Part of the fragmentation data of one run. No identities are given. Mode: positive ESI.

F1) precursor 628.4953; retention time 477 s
strong (>30%): 133.0868 149.0573 261.1115 325.1945 326.2013 337.1042 338.1070 409.1237
medium (5-30%): 105.0325 163.0717 177.1109 311.2533 312.2590 395.3735 410.1309 413.3803 415.2501 507.1911

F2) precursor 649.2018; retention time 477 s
strong (>30%): 337.1023 649.2027
medium (5-30%): 149.0585 338.1075
weak (<5%): 527.1659

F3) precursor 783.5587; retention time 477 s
strong (>30%): 355.2787 451.2638
medium (5-30%): 356.2844 452.2656
weak (<5%): 445.2323

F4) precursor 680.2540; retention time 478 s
strong (>30%): 337.1033 365.1335 677.4825
medium (5-30%): 338.1061 366.1392 678.4807
weak (<5%): 367.1389

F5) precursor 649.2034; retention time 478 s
strong (>30%): 337.1031 649.2031
medium (5-30%): 149.0591 338.1075 527.1683

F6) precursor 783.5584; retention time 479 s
strong (>30%): 355.2792 497.2709
medium (5-30%): 356.2838 451.2670 452.2643
weak (<5%): 445.2320

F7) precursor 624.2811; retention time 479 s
strong (>30%): 163.0750 337.1017
medium (5-30%): 105.0329 149.0597 164.0778 311.2567 312.2588 325.1963 338.1073
weak (<5%): 133.0858

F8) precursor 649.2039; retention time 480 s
strong (>30%): 337.1026 649.2022
medium (5-30%): 149.0592 338.1068 365.1348
weak (<5%): 163.0757

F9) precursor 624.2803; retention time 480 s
strong (>30%): 163.0758 337.1032
medium (5-30%): 105.0325 133.0883 164.0765 311.2567 325.1965 338.1087 411.3629
weak (<5%): 149.0588 427.3506

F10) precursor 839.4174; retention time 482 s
strong (>30%): 497.2689
medium (5-30%): 365.1386 498.2723 819.5571 820.5630 837.5577
weak (<5%): 217.0830 355.2803 499.2925 527.2258

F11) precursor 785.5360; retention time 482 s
strong (>30%): 497.2711
medium (5-30%): 109.1141 133.0869 184.0710 201.1214 262.9713 311.2520 355.2794 395.3677 445.2329 446.2395 451.2630 498.2263 498.2778 499.2768 525.3292 583.3689
weak (<5%): 291.1711

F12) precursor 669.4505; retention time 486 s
strong (>30%): 325.1957 355.2820 365.1342
medium (5-30%): 133.0866 177.1107 221.1390 326.1970 328.2270 337.1010 353.0765 356.2856 366.1356 459.2749 655.4952 660.9395 661.4333 661.9315 663.4326

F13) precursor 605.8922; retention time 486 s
strong (>30%): 163.0762 365.1356
medium (5-30%): 117.0911 133.0868 164.0754 257.0793 261.1048 262.1128 274.1958 337.1033 366.1386 395.3627 445.3727 521.2241 597.3798 598.3693 603.3890 603.4405

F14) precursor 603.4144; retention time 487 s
strong (>30%): 365.1330
medium (5-30%): 85.1021 133.0847 177.1095 257.0817 261.1075 262.1104 337.1023 366.1390 367.1408 433.1805 477.2233 516.8118 527.3036 529.3102 597.3773 600.4008 601.4037

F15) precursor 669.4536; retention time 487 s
strong (>30%): 325.1962 365.1339
medium (5-30%): 89.0597 131.0711 133.0842 177.1140 178.1144 285.2787 326.2064 337.0961 355.2789 366.1358 459.2840 655.4951 656.5059 660.9468 663.4172 663.9206

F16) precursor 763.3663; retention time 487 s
strong (>30%): 337.1028 449.2509 451.2642
medium (5-30%): 133.0868 134.0926 177.1125 203.1055 338.1162 365.1270 396.3710 445.2239 446.2390 449.3194 450.2501 452.2667 604.4354 759.4534 759.9313

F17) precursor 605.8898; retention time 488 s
strong (>30%): 337.1018 365.1346 366.1358 395.3627 597.3691 603.4006
medium (5-30%): 163.0748 169.0276 233.1741 261.1097 293.1431 311.2509 411.1542 455.1531 477.2143 597.8745 598.8776 603.4428

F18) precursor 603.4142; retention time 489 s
strong (>30%): 365.1326
medium (5-30%): 133.0833 163.0757 233.0779 261.1125 312.2531 337.1189 353.2146 355.2920 366.1285 477.2085 527.3041 563.3207 565.2485 597.3837 597.8865 601.4149 603.4149

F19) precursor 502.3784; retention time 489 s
strong (>30%): 499.3738 502.3787
medium (5-30%): 500.3844
weak (<5%): 124.9917 149.0215 149.0560 175.0595 197.1508 247.1575 261.1199 262.1131 273.1768 274.1786 284.2156 319.0680 413.3119 467.3084 485.3415

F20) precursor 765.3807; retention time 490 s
strong (>30%): 451.2653
medium (5-30%): 337.1051 338.1048 452.2664

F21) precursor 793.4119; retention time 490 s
strong (>30%): 365.1354 451.2653
medium (5-30%): 366.1401 452.2695 479.2566
weak (<5%): 337.1007 369.2998 453.2779 775.5380

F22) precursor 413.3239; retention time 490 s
strong (>30%): 413.3204
medium (5-30%): 109.1021 147.0801 411.3536
weak (<5%): 95.0882 105.0341 105.0678 133.1021 141.0120 145.0721 158.1136 161.0997 169.1581 185.1292 187.1188 189.1372 298.2385 394.3526

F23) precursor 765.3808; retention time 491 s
strong (>30%): 337.1045 451.2649 452.2697
medium (5-30%): 338.1063 453.2748

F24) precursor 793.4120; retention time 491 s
strong (>30%): 365.1334 451.2648 452.2671
medium (5-30%): 337.1019 366.1389 369.2954 775.5309

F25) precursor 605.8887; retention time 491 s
strong (>30%): 117.0904 365.1385 366.1378 597.3841 603.4041
medium (5-30%): 133.0821 175.1344 227.1954 261.1090 291.2280 337.1080 355.2775 365.2018 386.2122 397.2410 397.3546 411.1324 597.8739

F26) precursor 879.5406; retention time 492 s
strong (>30%): 451.2653 452.2672
medium (5-30%): 118.0878 133.0847 149.0567 250.1538 273.1830 293.2132 327.1901 337.1047 387.9468 453.2639 453.3398 476.0150 479.2557 863.5846 864.5934 877.5851

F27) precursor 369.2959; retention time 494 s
strong (>30%): 369.2963
medium (5-30%): 105.0359 174.9733 269.1974 282.2766 287.1342 357.1206 367.3738

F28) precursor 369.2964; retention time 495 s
strong (>30%): 369.2960
medium (5-30%): 135.1347 157.0995 157.1897 174.9882 180.9996 197.1358 198.1396 209.1319 215.0559 218.1923 232.8095 235.0599 241.1199 282.2095 303.1160 324.3220

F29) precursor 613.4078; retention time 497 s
strong (>30%): 613.4108
medium (5-30%): 113.0952 115.0743 124.9984 133.0859 146.1094 163.1151 266.1661 357.1293 389.2540 396.3767 412.3673 497.3489 505.3268 563.3653 611.3774
weak (<5%): 268.1619 611.4144

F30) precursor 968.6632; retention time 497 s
strong (>30%): 951.6375 952.6388
medium (5-30%): 135.0980 175.0970 229.2191 258.0758 273.2376 281.2462 365.1403 371.2130 411.3551 474.9225 485.2569 495.2601 547.3134 591.3411 953.6424 966.4521

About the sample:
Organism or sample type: Homo sapiens
Instrument: maXis
Study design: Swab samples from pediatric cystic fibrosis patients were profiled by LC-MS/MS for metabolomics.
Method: maXis LC-MS/MS
Clinical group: pediatric cystic fibrosis
Study: Pediatric CF samples
